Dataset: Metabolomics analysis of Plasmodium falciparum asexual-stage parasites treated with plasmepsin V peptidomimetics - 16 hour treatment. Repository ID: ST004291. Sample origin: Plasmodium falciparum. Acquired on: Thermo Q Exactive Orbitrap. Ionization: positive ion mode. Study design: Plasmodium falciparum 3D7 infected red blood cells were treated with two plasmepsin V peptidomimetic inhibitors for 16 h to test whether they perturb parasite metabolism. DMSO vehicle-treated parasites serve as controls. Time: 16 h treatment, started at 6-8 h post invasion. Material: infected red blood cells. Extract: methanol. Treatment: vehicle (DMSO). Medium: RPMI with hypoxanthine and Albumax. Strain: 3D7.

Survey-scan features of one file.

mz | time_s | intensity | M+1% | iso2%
828.548 | 272 | 1.4e5 | - | -
90.066 | 272 | 1.3e5 | - | -
785.479 | 272 | 9.4e4 | - | -
391.283 | 273 | 1.9e5 | - | -
831.571 | 273 | 1.4e5 | - | -
464.333 | 273 | 1.4e5 | - | -
87.735 | 274 | 1.6e5 | - | -
844.730 | 274 | 1.3e5 | - | -
496.375 | 274 | 8.1e4 | - | -
87.400 | 275 | 3.0e5 | - | -
802.686 | 275 | 2.1e5 | - | -
215.102 | 275 | 2.0e5 | - | -
762.505 | 275 | 1.9e5 | - | -
388.254 | 275 | 1.6e5 | - | -
528.234 | 275 | 1.3e5 | - | -
152.070 | 275 | 1.2e5 | - | -
87.063 | 275 | 1.2e5 | - | -
333.187 | 275 | 7.6e4 | - | -
173.117 | 275 | 7.2e4 | - | -
617.511 | 275 | 6.3e4 | - | -
154.086 | 276 | 1.8e5 | - | -
215.126 | 276 | 1.6e5 | - | -
331.253 | 277 | 3.2e5 | 49 | -
193.143 | 277 | 2.6e5 | - | -
224.091 | 277 | 2.1e5 | - | -
239.139 | 277 | 1.6e5 | - | -
721.551 | 277 | 9.2e4 | - | -
100.111 | 277 | 6.8e4 | - | -
180.065 | 277 | 5.7e4 | - | -
227.677 | 278 | 3.5e5 | - | -
344.227 | 278 | 3.4e5 | - | -
530.281 | 278 | 3.2e5 | - | -
214.107 | 278 | 2.7e5 | - | -
409.159 | 278 | 2.6e5 | - | -
196.097 | 278 | 2.3e5 | - | -
171.101 | 278 | 2.1e5 | - | -
670.609 | 278 | 1.7e5 | - | -
183.101 | 278 | 7.6e4 | - | -
87.518 | 278 | 7.0e4 | - | -
185.117 | 278 | 6.9e4 | - | -
718.590 | 278 | 6.6e4 | - | -
357.282 | 278 | 6.0e4 | - | -
210.076 | 278 | 5.1e4 | - | -
245.136 | 279 | 3.8e5 | - | -
223.154 | 279 | 3.8e5 | - | -
184.097 | 279 | 2.4e5 | - | -
173.081 | 279 | 2.2e5 | - | -
305.156 | 279 | 2.1e5 | - | -
146.980 | 279 | 1.3e5 | - | -
188.128 | 279 | 1.2e5 | - | -
100.112 | 279 | 1.0e5 | - | -
230.102 | 280 | 3.5e5 | - | -
473.339 | 280 | 3.1e5 | - | -
259.165 | 280 | 2.7e5 | - | -
209.164 | 280 | 2.5e5 | - | -
220.058 | 280 | 1.8e5 | - | -
170.117 | 280 | 1.3e5 | - | -
308.902 | 281 | 1.4e5 | - | -
794.564 | 281 | 1.2e5 | - | -
90.633 | 281 | 1.2e5 | - | -
774.536 | 281 | 1.1e5 | - | -
836.536 | 281 | 9.7e4 | - | -
473.841 | 281 | 8.1e4 | - | -
340.348 | 282 | 1.1e5 | - | -
87.176 | 282 | 1.0e5 | - | -
370.355 | 283 | 1.2e5 | - | -
226.180 | 283 | 1.2e5 | - | -
385.345 | 283 | 9.2e4 | - | -
356.371 | 283 | 4.7e4 | - | -
194.117 | 284 | 2.2e5 | - | -
697.521 | 284 | 2.1e5 | - | -
177.127 | 284 | 1.6e5 | - | -
129.957 | 284 | 1.5e5 | - | -
413.860 | 284 | 1.2e5 | - | -
160.097 | 284 | 1.0e5 | - | -
796.586 | 284 | 8.4e4 | - | -
280.263 | 284 | 8.1e4 | - | -
610.864 | 284 | 3.6e5 | - | -
360.255 | 284 | 2.8e5 | 54 | -
288.289 | 284 | 8.8e4 | - | -
926.783 | 284 | 8.7e4 | - | -
361.326 | 284 | 8.2e4 | - | -
188.032 | 284 | 7.8e4 | - | -
393.864 | 284 | 7.1e4 | - | -
174.112 | 284 | 6.9e4 | - | -
247.166 | 285 | 3.1e5 | - | -
442.900 | 285 | 2.4e5 | - | -
350.267 | 285 | 2.0e5 | - | -
538.520 | 285 | 1.2e5 | - | -
186.124 | 285 | 1.2e5 | - | -
1010.765 | 285 | 8.0e4 | - | -
840.701 | 285 | 6.3e4 | - | -
87.518 | 285 | 4.1e4 | - | -
235.153 | 285 | 3.9e4 | - | -
274.894 | 285 | 3.4e4 | - | -
193.095 | 285 | 3.4e4 | - | -
738.810 | 286 | 1.5e5 | - | -
862.810 | 286 | 1.2e5 | - | -
87.735 | 286 | 1.1e5 | - | -
646.612 | 286 | 9.7e4 | - | -
